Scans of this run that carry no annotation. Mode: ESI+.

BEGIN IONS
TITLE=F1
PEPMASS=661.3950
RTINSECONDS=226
101.0741 17
120.0795 43
185.0914 38
215.1406 73
230.1206 18
231.1750 21
247.1417 21
276.1343 18
280.1698 23
298.1768 22
299.1736 100
300.1729 19
362.2047 42
363.2172 20
415.2584 91
416.2620 25
430.2362 17
562.3345 25
END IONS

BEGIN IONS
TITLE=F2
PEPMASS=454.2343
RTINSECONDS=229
120.0805 75
129.1054 54
132.1007 99
136.0800 49
159.0965 57
213.1552 54
229.1573 100
230.0793 75
245.1900 57
249.1283 49
261.1606 43
301.1475 47
315.1662 51
343.1675 72
374.1809 51
391.1911 84
413.2148 43
413.2766 73
END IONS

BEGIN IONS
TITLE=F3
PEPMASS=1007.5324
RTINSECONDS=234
121.0880 20
238.0946 20
263.1426 73
331.1572 22
472.8049 28
580.3063 39
585.3147 100
586.3171 49
587.2951 30
637.3277 19
656.3547 29
660.4490 19
825.8418 21
896.4559 28
944.8772 20
1004.6102 23
1005.9741 28
1007.5465 50
END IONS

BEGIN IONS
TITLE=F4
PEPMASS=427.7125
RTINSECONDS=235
120.0834 50
130.0689 31
132.0838 24
136.0761 30
170.0620 33
188.0821 24
270.1075 33
279.1106 23
301.1164 24
330.6576 23
345.1304 23
369.1920 50
383.1934 28
392.1939 100
392.6961 42
394.2537 24
419.2069 62
427.7077 63
END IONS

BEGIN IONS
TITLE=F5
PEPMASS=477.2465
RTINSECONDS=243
120.0793 100
166.0900 79
199.1832 27
201.1288 35
302.9184 29
348.1613 28
361.8610 31
384.1530 35
389.6792 30
390.2019 28
396.8502 30
409.8558 32
412.6825 29
414.4455 28
415.1712 33
426.8538 30
433.8144 30
469.5262 37
END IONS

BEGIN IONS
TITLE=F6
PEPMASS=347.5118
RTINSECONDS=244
114.0900 94
120.0805 46
130.0685 46
150.1293 28
159.0934 31
159.1118 90
241.1105 32
270.0977 70
272.1786 29
288.9307 31
305.1288 30
306.1409 31
325.6573 29
334.1518 100
335.1720 34
336.6681 34
339.8915 32
END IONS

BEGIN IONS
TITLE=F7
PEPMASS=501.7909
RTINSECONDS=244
120.0844 82
159.0949 86
201.1175 62
203.1420 97
226.1281 47
246.1646 47
279.1771 57
288.1822 57
300.1723 57
315.1677 60
363.2100 44
373.1908 100
380.2105 44
428.2546 59
453.5449 51
470.2034 47
475.6697 44
486.2753 56
END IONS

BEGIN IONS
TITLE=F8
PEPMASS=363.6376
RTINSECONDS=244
109.0661 58
119.0860 52
120.0849 100
129.0709 56
212.9399 52
224.9595 60
229.0795 67
232.1501 55
278.0410 57
278.0742 52
278.9100 66
295.0724 70
300.8933 53
301.9251 54
313.0818 86
313.9134 56
320.9061 71
325.1044 64
END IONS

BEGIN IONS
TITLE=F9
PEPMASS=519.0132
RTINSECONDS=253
116.0722 38
120.0829 44
166.0874 46
235.1160 35
395.4879 64
416.1653 35
417.2947 39
418.1651 35
442.4892 50
442.9983 32
451.5039 49
461.2359 33
480.4898 60
488.4943 32
490.8416 35
491.1459 34
498.5077 100
499.0024 60
END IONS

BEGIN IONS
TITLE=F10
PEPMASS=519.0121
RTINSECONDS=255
251.8771 40
375.2557 45
412.2041 44
425.0179 51
429.4110 43
433.4978 45
442.4947 79
447.0203 46
447.1591 45
453.2525 43
462.1810 47
474.5375 49
480.4737 41
494.0169 48
498.5000 80
499.0070 41
507.5002 100
517.2185 42
END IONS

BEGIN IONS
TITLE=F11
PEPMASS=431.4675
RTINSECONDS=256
120.0809 100
165.1028 36
166.0848 46
227.0748 32
243.1730 31
276.1356 51
300.8678 31
305.3409 32
310.1659 33
312.9070 38
318.8764 35
330.9277 42
348.8361 37
354.8837 34
360.3785 35
392.8324 32
396.1805 36
399.0019 34
END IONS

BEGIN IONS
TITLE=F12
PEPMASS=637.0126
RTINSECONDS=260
106.0527 29
184.1507 26
219.1503 100
223.1136 30
226.1521 24
247.1446 47
265.2008 29
311.1234 24
313.2015 26
370.1266 28
379.1674 24
422.2529 24
455.8450 23
537.8372 28
551.4968 24
556.6216 27
586.8196 38
630.9877 28
END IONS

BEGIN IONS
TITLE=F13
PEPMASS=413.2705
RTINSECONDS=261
101.0728 44
195.9941 44
256.8870 100
261.0976 47
263.9028 63
274.1024 44
276.9039 45
291.9040 44
303.1643 47
312.9093 42
314.8643 64
316.8561 62
334.1082 44
334.8694 61
350.8806 82
352.8756 85
354.9662 48
360.4314 47
END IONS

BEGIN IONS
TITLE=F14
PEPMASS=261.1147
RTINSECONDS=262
88.9526 26
97.9596 32
105.9215 29
112.9218 26
120.9807 28
133.9778 26
134.9471 56
158.9710 27
162.9426 30
163.9756 27
172.9773 29
176.8993 31
195.9106 29
199.9151 27
200.9259 78
218.9405 100
219.9382 29
236.9506 81
END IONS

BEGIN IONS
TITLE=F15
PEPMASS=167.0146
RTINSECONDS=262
88.9526 34
103.0532 44
105.0723 53
112.9937 38
116.9305 29
121.0990 9
125.9880 100
127.9924 28
128.0194 31
134.9465 77
136.9543 12
141.0462 38
146.9905 58
149.0583 37
158.9610 45
165.1474 43
END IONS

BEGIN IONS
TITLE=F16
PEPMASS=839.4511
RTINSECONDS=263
116.0713 100
216.0937 53
268.1714 58
358.7030 57
381.1774 54
504.6767 72
527.2878 65
571.3103 63
583.9904 74
636.2279 55
644.0101 60
657.2768 66
672.3578 55
701.2294 58
704.7330 60
756.9228 57
757.4321 56
839.4454 65
END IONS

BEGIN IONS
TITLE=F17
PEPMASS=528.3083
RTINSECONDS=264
120.0805 48
143.1196 48
144.0831 53
145.0594 51
171.0770 51
173.1302 100
185.1378 48
200.1450 51
205.0856 92
227.1078 49
227.1828 56
318.1270 55
326.1819 51
359.3818 50
390.2805 47
412.9034 50
441.4791 68
486.7628 48
END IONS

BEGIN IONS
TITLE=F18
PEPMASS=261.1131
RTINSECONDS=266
101.9490 39
115.9727 31
124.9742 35
142.9855 41
146.9592 40
154.9840 29
162.0090 34
185.9049 31
189.0468 32
198.9137 30
200.9304 53
202.9236 30
212.9573 29
218.9381 100
229.9147 34
236.9493 64
237.9485 29
256.9593 43
END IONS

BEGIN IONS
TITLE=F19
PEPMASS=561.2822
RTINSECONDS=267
120.0827 100
301.1441 56
325.9375 61
332.4006 57
344.6780 62
349.1530 57
362.8422 56
370.8791 56
388.9022 71
406.6590 56
427.0019 64
442.9900 60
454.3505 71
480.4828 86
500.9950 54
524.0482 62
533.7419 66
535.9926 62
END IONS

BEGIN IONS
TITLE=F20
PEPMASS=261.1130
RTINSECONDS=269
67.9821 29
128.9601 34
132.9065 25
142.9839 28
152.9550 44
185.9049 25
194.9090 25
196.9177 36
199.9254 27
200.9276 100
202.9222 30
210.9143 30
221.9376 37
232.9710 24
236.9485 71
237.9454 30
238.9184 27
254.9574 42
END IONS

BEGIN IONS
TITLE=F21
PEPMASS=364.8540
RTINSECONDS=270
129.1070 51
151.0158 74
214.9280 55
232.8967 50
258.1698 50
263.8834 76
265.8462 50
300.8958 68
303.0535 62
303.8980 66
304.1550 52
312.8882 50
313.0290 50
313.1135 59
313.9205 55
322.9049 100
323.1410 50
343.0137 60
END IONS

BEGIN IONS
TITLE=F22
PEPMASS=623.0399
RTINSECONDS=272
129.1036 28
195.0730 29
224.1662 26
291.1507 30
352.1222 33
358.1454 28
390.4693 29
392.8245 38
432.2282 26
462.7374 28
468.2259 26
484.7408 35
540.0132 80
546.2700 28
565.4175 29
620.8160 27
621.3639 27
623.0336 100
END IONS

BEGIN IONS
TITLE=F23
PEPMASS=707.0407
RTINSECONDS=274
132.1076 24
229.1543 100
230.1684 21
247.0960 26
288.1093 21
299.1546 21
373.1999 25
426.9114 21
462.7459 21
516.4675 33
538.7699 20
570.2833 24
601.7742 23
644.0137 45
645.0598 24
656.4505 24
691.3462 29
704.3474 24
END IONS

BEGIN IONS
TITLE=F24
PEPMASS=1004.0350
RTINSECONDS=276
201.1317 27
263.1371 26
347.1247 22
385.1744 26
409.2558 36
473.2119 34
473.3287 27
512.3284 23
562.2703 22
743.5025 23
849.1960 24
871.6708 28
893.9094 25
903.3534 24
923.8959 30
938.2271 43
944.0079 100
963.6463 22
END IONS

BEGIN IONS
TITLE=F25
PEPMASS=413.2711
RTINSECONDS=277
136.0769 40
171.0015 40
198.9305 40
256.8828 72
282.1143 44
282.8603 36
292.9167 72
302.8872 53
316.8495 65
318.8858 38
328.8615 35
334.8616 54
338.3889 51
350.8710 35
350.8857 43
357.2421 36
370.8870 100
388.8898 86
END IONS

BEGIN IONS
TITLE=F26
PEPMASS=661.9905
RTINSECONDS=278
102.0576 39
156.0363 37
162.0952 39
207.1139 58
217.1380 100
219.1706 42
235.1025 37
243.1327 40
311.1410 37
346.8577 48
408.3987 38
418.2018 44
432.4186 59
433.8558 42
478.2602 42
503.4257 41
525.2425 39
627.2891 39
END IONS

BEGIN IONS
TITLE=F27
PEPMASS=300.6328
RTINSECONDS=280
183.1124 46
192.0936 53
196.9454 44
205.0968 43
208.9108 43
217.1160 53
219.0911 47
221.9192 43
222.9403 52
230.9308 55
239.9407 43
242.8969 43
242.9217 43
244.1372 67
246.1115 52
253.1375 100
255.1372 52
256.0796 52
END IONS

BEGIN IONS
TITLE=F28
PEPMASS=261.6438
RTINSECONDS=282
115.9727 18
128.9907 18
129.1048 18
136.9473 19
142.9838 18
144.0004 29
162.9405 23
172.9694 20
184.9402 24
191.0634 18
198.9670 19
200.9311 41
218.9401 43
220.9035 20
221.9222 21
236.9518 100
244.9359 32
255.9872 22
END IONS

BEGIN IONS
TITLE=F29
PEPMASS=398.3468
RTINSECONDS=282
125.1377 12
194.9118 13
206.0756 17
253.1643 15
255.9331 13
261.0654 15
280.9489 14
304.8682 13
308.9075 18
314.2061 13
327.8229 14
336.8932 14
339.8768 13
348.8696 13
360.9039 16
374.9050 15
388.3172 13
398.3449 100
END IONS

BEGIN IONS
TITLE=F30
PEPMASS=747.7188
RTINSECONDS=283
104.0557 29
129.0551 33
132.0772 26
173.1370 28
244.1361 28
246.0959 100
318.1483 29
333.1194 58
410.2387 27
530.1937 27
557.6927 31
562.0721 27
575.8574 30
583.6971 32
586.8266 28
618.3095 27
632.6938 29
747.7125 66
END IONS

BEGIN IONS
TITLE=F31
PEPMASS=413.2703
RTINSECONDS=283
95.0876 42
181.0446 41
256.8838 69
260.8307 45
273.7404 36
274.8914 80
292.9124 38
304.8820 35
321.9436 38
334.8659 58
335.8639 63
350.8848 49
352.8745 39
354.8987 43
368.8868 54
370.8880 100
371.8824 48
386.9262 37
END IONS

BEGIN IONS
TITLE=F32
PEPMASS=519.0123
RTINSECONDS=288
281.1925 51
368.9637 56
379.9351 57
382.9384 56
395.3570 50
395.4847 61
395.9864 48
399.1928 48
407.8800 63
424.4790 61
424.9769 48
442.9942 63
480.9930 48
489.4890 100
498.4977 89
498.9836 48
499.0136 93
504.9763 50
END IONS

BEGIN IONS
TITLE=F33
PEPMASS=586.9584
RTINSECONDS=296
120.0845 100
137.0824 38
213.0880 50
363.2177 41
417.2612 55
435.2664 40
451.7877 52
452.8670 39
454.8428 37
496.4484 42
506.7892 39
520.1238 41
522.2547 41
545.3170 50
563.4696 46
572.6193 44
584.3801 52
586.9664 40
END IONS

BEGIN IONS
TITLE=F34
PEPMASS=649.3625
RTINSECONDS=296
155.1203 31
171.1082 35
217.1390 100
240.1011 33
314.8803 41
331.2369 44
342.2180 36
435.7856 46
464.8461 36
467.3166 32
508.2688 41
517.8162 34
540.7997 39
545.3077 32
572.9098 40
580.3698 33
601.5741 30
602.2918 46
END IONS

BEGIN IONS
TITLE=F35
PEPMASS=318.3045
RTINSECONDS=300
88.0838 9
102.0925 15
106.0875 19
114.0917 31
118.0887 8
132.1040 100
148.1001 11
150.1138 70
151.1151 9
194.9063 11
242.2533 19
256.2671 19
263.8867 8
268.9182 8
274.2768 58
275.2849 12
308.9019 8
318.3040 64
END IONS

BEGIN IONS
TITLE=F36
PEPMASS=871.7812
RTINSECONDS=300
203.0854 53
260.1113 60
345.1989 55
373.1913 100
411.1462 32
476.2472 39
479.2095 32
518.2918 30
660.7714 34
672.2701 35
727.7199 32
729.2185 49
760.1458 36
768.7462 32
769.2263 38
778.8105 37
804.9577 38
805.4038 44
END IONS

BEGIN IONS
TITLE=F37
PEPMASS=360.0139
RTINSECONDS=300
152.9590 69
157.1345 67
187.1090 63
216.9547 80
228.1438 71
245.8244 64
252.9269 63
265.8884 62
269.1206 81
272.9047 72
274.8974 62
275.2869 67
290.8990 76
300.9283 100
301.1406 72
303.8717 84
313.2157 64
336.3674 67
END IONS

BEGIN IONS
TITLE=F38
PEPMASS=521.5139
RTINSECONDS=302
279.1339 25
393.8942 26
424.4784 34
424.9728 27
429.0029 28
433.4910 26
440.0544 23
442.4950 100
443.4970 28
445.3472 25
450.9801 24
480.4876 39
498.4905 69
499.0024 45
499.4969 30
505.5087 25
507.5075 37
507.9907 26
END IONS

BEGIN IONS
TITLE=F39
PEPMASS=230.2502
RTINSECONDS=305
97.9973 51
110.9761 43
116.9294 48
118.9427 53
118.9774 45
122.0184 41
122.9346 50
143.9445 60
182.9370 44
183.9536 56
185.9511 50
186.9321 52
188.9264 45
191.9377 45
194.9167 100
200.9518 61
204.8974 48
212.9194 51
END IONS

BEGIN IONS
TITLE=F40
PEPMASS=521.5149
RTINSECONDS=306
201.0639 45
217.0837 50
227.1678 46
379.8148 47
380.9211 46
397.4729 46
397.8698 46
404.4872 54
410.8154 60
424.4749 72
437.4823 47
451.4987 89
480.4832 50
480.9857 69
498.4986 86
499.4968 50
507.4985 100
508.0139 54
END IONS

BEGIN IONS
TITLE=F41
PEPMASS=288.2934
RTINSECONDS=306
97.9914 41
101.9470 40
102.0918 51
106.0855 44
114.9228 35
120.1024 51
157.0223 36
176.9178 56
178.8928 49
187.9075 43
191.9392 39
227.0449 43
228.9320 42
229.9177 49
234.9386 43
241.2311 35
251.9151 44
288.2955 100
END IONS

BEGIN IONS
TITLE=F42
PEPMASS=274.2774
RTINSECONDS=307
134.9409 42
140.9178 100
152.9568 56
170.9677 38
176.8967 39
190.9424 48
191.9431 42
195.9050 39
198.9324 47
210.9523 43
221.9341 44
226.9579 38
234.9533 59
239.9421 46
248.9483 38
256.2643 46
271.9193 44
274.2740 54
END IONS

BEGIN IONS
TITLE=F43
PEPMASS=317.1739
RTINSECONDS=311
97.9874 51
133.1016 55
140.9187 100
149.0656 75
152.9516 48
162.0344 49
196.9108 57
200.9511 50
204.9344 54
214.8843 59
214.9193 57
216.9137 55
230.9291 63
232.9290 50
234.9422 68
237.9342 62
242.9993 56
249.9133 61
END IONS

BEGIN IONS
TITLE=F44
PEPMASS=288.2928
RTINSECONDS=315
97.9934 16
106.0863 100
154.9369 16
158.9660 13
195.9134 13
199.9227 15
200.9200 13
201.9171 15
217.9525 16
221.9548 13
233.9396 14
236.9108 13
239.9377 17
248.9452 13
252.9111 12
252.9385 13
271.2633 18
288.2900 51
END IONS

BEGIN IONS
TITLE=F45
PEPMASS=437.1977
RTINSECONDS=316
188.9155 26
205.0085 29
211.0246 30
238.1684 26
287.8661 25
294.1024 33
303.1194 22
319.8794 24
321.9080 25
323.3772 31
347.9409 25
353.8647 23
360.8673 30
361.1800 23
382.8657 24
388.8743 23
422.1794 26
437.1938 100
END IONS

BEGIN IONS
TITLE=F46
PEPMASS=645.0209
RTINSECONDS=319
201.0216 50
242.1562 54
302.1361 47
302.1603 48
327.1927 49
385.2135 54
446.2927 53
455.7601 62
487.1845 50
504.8109 51
530.8126 46
536.7347 54
562.2703 50
581.7610 50
588.8049 49
600.8177 45
621.7288 47
645.0125 100
END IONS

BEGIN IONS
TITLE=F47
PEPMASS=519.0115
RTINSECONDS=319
107.9675 55
348.7953 57
350.3618 69
404.1707 59
411.8568 52
424.4695 54
426.8333 50
434.8596 89
442.4917 70
450.8534 50
456.7954 54
480.5054 49
498.4955 100
498.9792 55
507.4951 73
507.5304 77
517.0104 64
517.3181 65
END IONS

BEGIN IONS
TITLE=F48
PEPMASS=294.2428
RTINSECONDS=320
97.9894 51
118.0004 52
134.9402 59
140.9187 69
153.9205 61
158.9342 68
162.9223 55
165.9720 63
203.8873 59
206.8878 52
214.9193 81
215.9066 68
222.9195 56
224.8969 100
260.9186 67
261.9214 62
269.9244 61
287.9066 58
END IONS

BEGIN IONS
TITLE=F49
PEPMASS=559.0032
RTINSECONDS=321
120.0806 73
160.0804 47
187.1063 43
215.1031 46
226.9609 43
299.1891 46
330.1627 62
330.6679 59
357.1480 47
363.1456 43
370.8796 42
415.8568 54
464.8289 49
498.4964 79
510.0201 46
512.2567 100
522.7779 43
536.4904 43
END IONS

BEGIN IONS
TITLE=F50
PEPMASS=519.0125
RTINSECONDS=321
372.9923 56
383.2980 56
386.4762 58
395.4844 69
410.1783 62
422.8216 62
424.9671 57
435.4990 75
442.4856 100
442.9984 60
451.4283 78
451.7962 61
458.5046 65
468.9916 65
480.4999 59
480.9930 56
498.4879 79
507.5021 58
END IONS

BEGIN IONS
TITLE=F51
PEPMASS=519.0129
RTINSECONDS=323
165.9669 55
356.7984 54
377.7195 52
424.7759 52
442.4864 55
442.9774 57
446.9951 66
451.4999 88
452.0063 99
457.8230 60
474.8324 54
480.4908 91
489.4846 76
498.4956 100
499.0020 55
516.4811 56
516.8113 53
517.3181 55
END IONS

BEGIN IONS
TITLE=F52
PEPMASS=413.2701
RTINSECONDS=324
105.0677 19
107.0862 18
119.0874 100
120.0907 34
136.0879 20
195.1036 19
250.2563 18
274.9007 22
292.9102 31
302.8492 17
310.9217 18
314.8578 18
322.9407 17
324.3621 20
334.8674 19
350.8959 20
354.8824 26
385.8583 19
END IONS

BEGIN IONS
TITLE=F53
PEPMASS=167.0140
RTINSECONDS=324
97.0657 47
104.0110 46
109.0682 44
112.9451 38
120.0827 100
139.9588 27
140.0341 46
END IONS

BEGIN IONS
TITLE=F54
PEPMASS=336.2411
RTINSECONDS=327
129.1046 83
161.1338 56
186.1302 87
225.1411 57
242.9259 57
254.9452 65
261.1008 55
270.1893 48
274.9020 73
276.8923 91
278.9070 52
292.9091 96
294.9227 49
295.9346 53
296.9217 80
297.8996 53
312.9174 100
318.8978 54
END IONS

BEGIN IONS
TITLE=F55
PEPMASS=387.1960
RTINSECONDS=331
105.0712 8
175.0162 100
177.0172 8
229.0525 8
231.0873 9
243.8625 8
252.9269 9
255.1600 8
274.8677 8
275.0737 13
286.8877 8
291.0421 10
294.9016 9
318.8800 9
331.1320 36
332.1408 12
333.8209 9
385.3009 9
END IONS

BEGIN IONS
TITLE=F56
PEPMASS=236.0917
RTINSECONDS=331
107.0882 71
110.1057 94
110.9761 67
120.0806 78
147.1233 67
163.9578 68
164.9389 79
165.9284 71
170.9599 67
174.9302 70
184.0211 84
191.9432 78
200.9310 100
200.9606 69
201.9312 72
211.9536 83
223.9547 93
231.9501 74
END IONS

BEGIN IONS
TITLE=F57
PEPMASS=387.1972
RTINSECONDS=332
175.0168 100
193.0298 14
227.0467 13
252.8763 17
259.9476 14
270.8865 15
273.9018 13
279.9125 13
286.8893 14
299.8955 13
307.8499 14
307.9023 17
309.0278 14
328.8940 17
329.0132 13
331.1339 26
334.8689 13
359.2536 14
END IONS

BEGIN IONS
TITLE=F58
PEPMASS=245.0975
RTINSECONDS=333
91.0521 34
95.0915 31
107.0889 98
135.0831 100
136.9403 31
137.0032 49
147.9936 40
148.9733 36
156.9849 34
158.9969 59
166.0413 31
178.0589 38
181.9187 33
204.9190 42
219.8990 33
229.1218 36
231.9319 32
239.9408 41
END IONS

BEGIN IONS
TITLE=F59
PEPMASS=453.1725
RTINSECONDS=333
95.0877 60
235.8827 45
288.8935 36
289.9160 45
291.9017 35
293.9098 38
316.8638 38
329.8873 40
342.3248 37
351.8311 42
352.3165 52
354.8275 40
358.3639 40
378.8575 46
425.0466 36
441.3203 38
442.8518 36
453.1753 100
END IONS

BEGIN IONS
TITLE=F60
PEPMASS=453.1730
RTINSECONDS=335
119.0816 60
140.1472 57
142.0976 61
202.0981 72
216.9753 66
253.9756 66
266.9897 67
267.0710 59
317.7083 71
321.8901 58
322.3438 56
327.8878 64
340.8315 65
359.2529 72
368.8925 55
378.8807 70
409.1673 58
453.1686 100
END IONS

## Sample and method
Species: Homo sapiens
Mass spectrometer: maXis
Clinical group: cystic fibrosis
Extract: ethyl acetate then methanol
Method: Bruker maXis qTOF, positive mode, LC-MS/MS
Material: sputum
Title: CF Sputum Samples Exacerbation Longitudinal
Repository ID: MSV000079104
